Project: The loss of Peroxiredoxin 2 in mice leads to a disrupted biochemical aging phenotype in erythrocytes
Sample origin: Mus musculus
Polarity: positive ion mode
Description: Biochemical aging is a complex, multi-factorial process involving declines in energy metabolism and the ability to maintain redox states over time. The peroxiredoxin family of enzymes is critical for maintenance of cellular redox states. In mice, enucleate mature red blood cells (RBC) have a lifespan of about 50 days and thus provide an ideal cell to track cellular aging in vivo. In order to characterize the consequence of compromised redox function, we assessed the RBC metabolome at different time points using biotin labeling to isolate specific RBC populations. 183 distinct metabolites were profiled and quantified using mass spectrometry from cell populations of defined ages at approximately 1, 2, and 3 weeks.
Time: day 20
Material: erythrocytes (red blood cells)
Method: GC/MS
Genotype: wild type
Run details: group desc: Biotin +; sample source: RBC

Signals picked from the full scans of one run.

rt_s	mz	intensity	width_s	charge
405	186.5	7.4e4	1	-
405	160.0	7.4e4	1	-
405	248.2	6.0e4	2	-
405	102.3	6.7e4	2	-
406	206.1	1.4e5	3	-
406	279.2	1.4e5	1	-
406	211.1	7.9e4	1	-
406	209.2	2.0e5	2	-
406	192.1	1.1e5	2	-
406	168.2	1.0e5	1	-
406	193.1	9.6e4	1	-
406	322.1	8.0e4	1	-
406	283.0	7.0e4	2	-
406	204.9	6.5e4	2	-
406	119.1	6.3e4	2	-
406	281.2	1.7e5	3	1
406	116.1	1.1e5	1	-
406	59.1	8.4e4	1	-
406	187.4	8.3e4	3	-
406	56.1	8.0e4	2	-
407	144.2	2.5e5	1	-
407	72.1	2.4e5	1	-
407	186.1	2.3e5	1	-
407	70.1	2.0e5	2	-
407	117.1	9.2e4	1	-
407	188.1	8.4e4	3	-
407	131.1	8.1e4	3	-
407	160.2	7.7e4	2	-
407	161.3	6.5e4	1	-
407	188.3	6.0e4	4	-
407	115.3	5.9e4	1	-
409	86.2	1.2e5	1	-
410	206.6	8.8e4	3	-
411	149.2	7.1e4	3	-
411	193.1	6.7e4	1	-
412	221.3	7.5e4	1	-
413	144.3	1.2e5	1	-
413	209.2	1.1e5	1	-
413	281.3	7.6e4	1	-
413	96.4	6.2e4	3	-
414	217.4	1.7e5	1	-
414	216.2	1.6e5	1	-
414	68.6	7.0e4	1	-
414	278.2	2.0e5	1	-
414	131.1	1.2e5	2	-
414	132.2	1.0e5	2	-
414	103.2	6.3e4	1	-
414	133.1	2.2e5	1	-
414	148.1	2.0e5	2	-
414	188.2	1.9e5	1	-
414	116.0	1.8e5	1	-
414	202.6	1.3e5	1	-
414	189.2	1.3e5	1	-
414	146.0	1.1e5	2	-
414	114.0	9.7e4	2	-
414	115.0	8.5e4	1	-
414	149.1	8.0e4	4	-
414	66.1	7.2e4	2	-
414	117.0	7.0e4	1	-
414	134.1	6.7e4	1	-
414	174.0	6.0e4	1	-
415	255.3	2.7e5	1	-
415	257.2	1.5e5	1	-
415	59.2	1.3e5	2	-
415	203.1	1.3e5	1	-
415	58.1	1.3e5	1	-
415	216.5	1.1e5	2	-
415	83.9	7.8e4	2	-
415	55.2	7.4e4	1	-
415	128.0	7.2e4	1	-
415	113.0	2.5e5	1	-
415	239.6	1.7e5	1	-
415	182.2	1.1e5	1	1
415	69.1	1.1e5	3	-
415	71.2	8.4e4	2	-
415	86.1	7.7e4	1	-
415	70.1	7.4e4	1	-
415	57.1	6.9e4	2	-
415	167.2	6.4e4	1	-
415	192.1	8.1e4	4	-
416	215.1	1.3e5	1	-
416	146.4	8.7e4	1	-
417	68.8	9.9e4	2	-
417	84.0	6.6e4	1	-
417	198.2	5.9e4	1	-
417	221.2	1.5e5	1	-
417	206.1	5.9e4	3	-
418	192.1	1.1e5	2	-
418	96.0	9.6e4	2	-
419	72.2	1.3e5	1	-
419	76.1	9.8e4	2	-
419	146.5	1.5e5	1	-
419	209.2	9.5e4	4	-
420	206.4	1.6e5	2	-
420	133.0	1.4e5	1	-
420	188.2	7.3e4	4	-
420	149.1	8.7e4	2	-
421	66.0	7.6e4	2	-
421	170.2	6.8e4	1	-
422	58.1	1.6e5	2	-
422	126.2	1.5e5	2	-
422	117.2	1.2e5	2	-
422	217.3	1.1e5	1	-
422	215.1	8.4e4	1	-
422	202.2	7.9e4	1	-
422	130.2	5.9e4	2	-
422	72.4	2.5e5	2	-
422	172.1	1.3e5	1	-
422	98.2	1.1e5	1	-
422	115.0	9.7e4	1	-
422	100.1	9.4e4	2	-
422	59.2	7.5e4	2	-
422	130.9	6.9e4	1	-
422	192.2	6.7e4	3	-
422	117.0	6.1e4	3	-
422	215.6	9.6e4	1	-
422	86.1	8.0e4	2	-
423	191.0	9.3e4	2	-
424	66.1	5.9e4	1	-
424	69.0	1.3e5	2	-
425	155.1	8.3e4	2	-
425	99.1	7.4e4	2	-
425	190.9	7.1e4	2	-
425	111.3	6.6e4	1	-
425	96.1	1.5e5	3	1
425	56.1	1.4e5	2	-
425	84.0	6.3e4	1	-
426	281.2	1.0e5	7	-
426	66.3	9.2e4	2	-
426	113.2	6.0e4	1	-
426	72.1	1.4e5	3	-
426	131.2	7.5e4	4	-
426	193.1	6.2e4	1	-
426	291.2	2.4e5	1	-
426	101.1	1.7e5	1	-
426	117.3	1.7e5	2	-
426	220.1	1.3e5	1	-
426	221.1	1.3e5	2	-
426	57.1	1.3e5	1	-
426	133.0	1.1e5	1	1
426	217.5	1.0e5	2	-
426	100.1	9.4e4	1	-
426	118.2	8.0e4	1	-
426	146.0	7.4e4	2	-
426	130.2	6.9e4	1	-
426	132.1	6.4e4	1	-
426	203.2	6.4e4	2	-
426	129.1	6.3e4	1	-
426	292.2	1.2e5	1	-
426	149.1	1.2e5	1	-
426	128.2	7.5e4	1	-
426	70.3	6.1e4	1	-
427	146.6	2.1e5	2	-
427	206.3	8.0e4	3	-
428	148.7	6.2e4	2	-
429	131.1	6.6e4	1	-
430	95.6	8.2e4	2	-
430	120.1	6.8e4	2	-
432	72.2	1.0e5	3	-
432	188.2	7.2e4	2	-
432	130.9	7.7e4	3	-
432	132.6	6.0e4	2	-
434	72.2	1.0e5	2	-
434	66.0	6.1e4	2	-
434	299.2	6.0e4	2	-
434	146.4	1.1e5	2	-
434	209.1	9.8e4	2	-
435	133.1	9.9e4	2	-
435	193.2	6.4e4	1	-
436	188.2	6.9e4	2	-
437	190.9	6.5e4	3	-
437	148.1	1.4e5	3	-
438	206.5	1.5e5	2	-
438	59.1	6.2e4	4	-
439	58.0	6.1e4	2	-
439	114.1	9.5e4	1	-
439	192.2	8.9e4	4	-
439	281.3	6.1e4	3	-
439	269.2	8.4e4	1	-
440	77.0	2.1e5	5	-
440	149.0	1.2e5	3	-
440	193.1	6.7e4	2	-
441	96.2	8.8e4	1	-
442	76.0	6.7e4	4	-
443	206.7	2.0e5	2	-
443	281.1	1.1e5	4	-
443	244.3	1.1e5	1	-
444	148.1	1.0e5	4	-
444	59.1	6.9e4	2	-
444	53.1	6.1e4	2	-
444	70.1	9.3e4	2	-
444	96.2	8.7e4	1	-
444	56.1	1.4e5	1	-
444	72.1	1.1e5	2	-
444	55.1	9.3e4	1	-
444	82.0	7.7e4	1	-
444	123.4	6.4e4	1	-
445	209.1	9.7e4	5	-
445	191.1	8.2e4	4	-
450	66.0	7.7e4	1	-
450	205.8	6.2e4	1	-
450	96.1	6.1e4	2	-
451	206.6	1.8e5	2	-
451	281.2	1.1e5	2	-
451	192.4	6.3e4	2	-
451	96.1	7.1e4	3	1
452	191.0	1.0e5	1	-
453	148.1	1.0e5	6	-
453	281.3	1.0e5	2	-
453	146.4	6.2e4	2	-
454	133.0	9.7e4	5	-
454	76.1	7.7e4	4	-
454	206.6	1.8e5	2	-
454	146.1	7.1e4	3	-
455	205.9	6.8e4	3	-
456	66.1	5.9e4	1	-
457	206.4	7.2e4	2	-
457	96.2	6.2e4	2	-
458	76.8	1.6e5	2	-
459	188.0	9.3e4	2	-
459	59.1	5.9e4	2	-
460	146.2	1.9e5	2	-
460	230.2	1.0e5	1	-
460	229.4	7.2e4	1	-
460	192.1	6.7e4	4	-
460	191.1	8.4e4	2	-
460	188.3	6.1e4	3	-
461	163.2	2.0e5	1	1
461	76.1	9.6e4	2	-
461	120.1	6.8e4	2	-
461	299.1	6.1e4	3	-
462	162.7	6.6e4	3	-
462	132.6	7.2e4	2	-
462	205.3	6.6e4	2	-
463	133.1	9.7e4	3	-
464	206.2	7.9e4	3	-
464	72.1	2.5e5	2	-
464	58.2	1.6e5	1	-
464	193.2	6.6e4	1	-
465	146.3	8.9e4	2	-
465	70.3	8.1e4	2	-
465	281.1	1.8e5	2	1
465	74.0	1.2e5	2	-
465	59.2	7.2e4	1	-
465	327.1	7.2e4	1	-
466	72.4	1.3e5	2	-
466	75.3	1.3e5	1	-
468	96.1	8.5e4	4	-
468	149.2	8.5e4	3	-
468	221.3	6.2e4	1	-
468	151.2	1.2e5	2	-
468	131.2	6.0e4	4	-
469	95.5	9.6e4	2	-
469	189.3	1.2e5	2	-
469	106.3	9.6e4	2	1
469	115.3	8.2e4	1	-
469	134.2	8.1e4	1	-
469	84.0	7.3e4	2	-
469	51.3	6.5e4	2	-
469	54.3	6.4e4	1	-
469	168.2	6.0e4	1	-
470	65.1	2.8e5	2	-
470	55.1	2.4e5	1	-
470	79.1	2.1e5	1	-
470	104.1	1.8e5	1	-
470	285.1	1.4e5	1	1
470	56.1	1.4e5	1	-
470	148.1	1.4e5	3	-
470	69.1	1.2e5	3	-
470	353.2	8.0e4	1	-
470	189.0	7.8e4	2	-
470	221.1	7.6e4	1	-
470	279.9	7.2e4	1	-
470	188.3	7.0e4	2	-
470	369.2	6.8e4	1	-
470	115.1	6.7e4	3	-
470	267.2	6.4e4	2	-
470	133.2	2.7e5	2	-
470	103.1	1.5e5	1	-
470	119.2	1.2e5	1	-
470	88.9	1.1e5	1	-
470	117.0	1.1e5	2	-
470	209.1	8.4e4	4	-
470	66.1	8.3e4	2	-
470	308.0	6.8e4	1	1
470	132.2	6.0e4	3	-
470	76.1	1.0e5	3	-
471	170.2	2.3e5	1	-
472	206.1	7.6e4	3	-
472	72.0	8.7e4	3	-
472	133.0	1.1e5	2	-
472	190.2	7.5e4	2	-
472	245.2	6.9e4	2	-
472	221.3	6.0e4	2	-
473	233.1	2.2e5	1	1
473	146.2	1.1e5	2	-
473	55.0	1.0e5	2	-
473	281.2	1.0e5	2	-
473	133.2	9.8e4	1	-
473	191.1	9.6e4	2	-
473	189.3	9.5e4	2	-
473	188.8	8.3e4	2	-
473	149.1	8.0e4	2	-
473	130.7	6.8e4	1	-
473	265.1	6.4e4	1	-
473	193.2	5.9e4	2	-
475	66.3	8.4e4	2	-
476	205.2	5.9e4	1	-
476	188.1	7.2e4	1	-
478	69.1	1.2e5	3	-
478	76.4	8.1e4	3	-
479	149.1	6.9e4	3	-
479	206.2	6.9e4	3	-
479	72.4	1.1e5	7	-
480	96.0	7.2e4	2	-
480	72.1	9.7e4	2	-
480	66.1	6.7e4	5	-
481	146.2	7.0e4	3	-
484	270.5	6.0e4	2	-
484	209.2	1.3e5	1	-
484	190.6	7.1e4	1	-
484	132.1	6.7e4	2	-
484	193.6	2.7e5	1	-
484	194.5	2.6e5	2	-
484	76.1	2.2e5	2	-
484	192.9	2.1e5	2	-
484	180.2	1.7e5	2	-
484	271.2	1.4e5	1	-
484	59.1	1.4e5	1	-
484	103.0	1.2e5	1	-
484	149.2	1.2e5	2	-
484	298.1	1.1e5	2	-
484	191.3	1.0e5	1	-
484	124.2	9.5e4	2	-
484	104.1	9.5e4	2	-
484	71.2	9.0e4	1	-
484	131.1	8.8e4	1	-
484	178.3	8.7e4	1	-
484	108.1	7.3e4	1	-
484	160.1	7.2e4	2	-
484	117.0	6.5e4	2	-
484	135.0	6.4e4	1	-
485	208.1	1.9e5	2	-
485	180.1	9.5e4	2	-
485	58.2	9.1e4	2	-
485	192.3	9.0e4	3	-
485	96.0	7.8e4	2	-
485	72.0	1.9e5	2	-
485	146.3	1.0e5	2	-
485	133.1	9.7e4	2	-
487	100.1	8.1e4	1	-
487	233.2	1.5e5	1	-
487	218.3	1.1e5	1	1
487	146.1	7.1e4	6	-
488	299.2	6.0e4	1	-
488	130.4	7.1e4	1	-
488	206.3	9.7e4	1	-
489	154.1	1.2e5	2	-
489	96.2	9.1e4	1	-
489	258.1	2.3e5	2	-
489	148.1	1.7e5	2	-
489	133.0	1.6e5	2	-
489	59.1	1.1e5	2	-
489	131.0	9.9e4	2	-
489	214.1	9.3e4	1	-
489	71.1	9.0e4	1	-
489	149.1	8.5e4	2	-
489	145.4	6.8e4	1	-
489	258.3	2.4e5	2	-
489	133.2	1.2e5	3	-
489	58.1	1.0e5	1	-
489	66.1	9.5e4	2	-
489	259.1	8.4e4	1	-
489	228.8	9.9e4	2	-
489	153.9	9.8e4	2	-
489	84.2	6.5e4	2	-
490	140.1	1.0e5	1	-
491	281.3	6.6e4	1	-
491	149.3	5.9e4	2	-
493	314.2	1.1e5	1	1
496	76.1	8.3e4	4	-
497	72.0	8.3e4	2	-
497	221.3	1.1e5	1	-
497	220.5	9.2e4	1	-
497	149.1	6.8e4	1	-
497	263.2	1.8e5	1	-
498	72.5	1.4e5	2	-
498	281.2	9.4e4	7	-
498	191.3	6.7e4	2	-
498	209.1	1.0e5	3	1
499	96.1	7.9e4	2	-
499	191.2	6.9e4	6	-
501	206.3	7.2e4	5	-
502	66.0	6.4e4	1	-
502	133.1	7.4e4	2	-
503	143.0	7.2e4	2	-
503	292.3	6.4e4	1	1
503	143.3	1.3e5	1	-
503	329.3	1.1e5	1	1
503	100.1	9.4e4	1	-
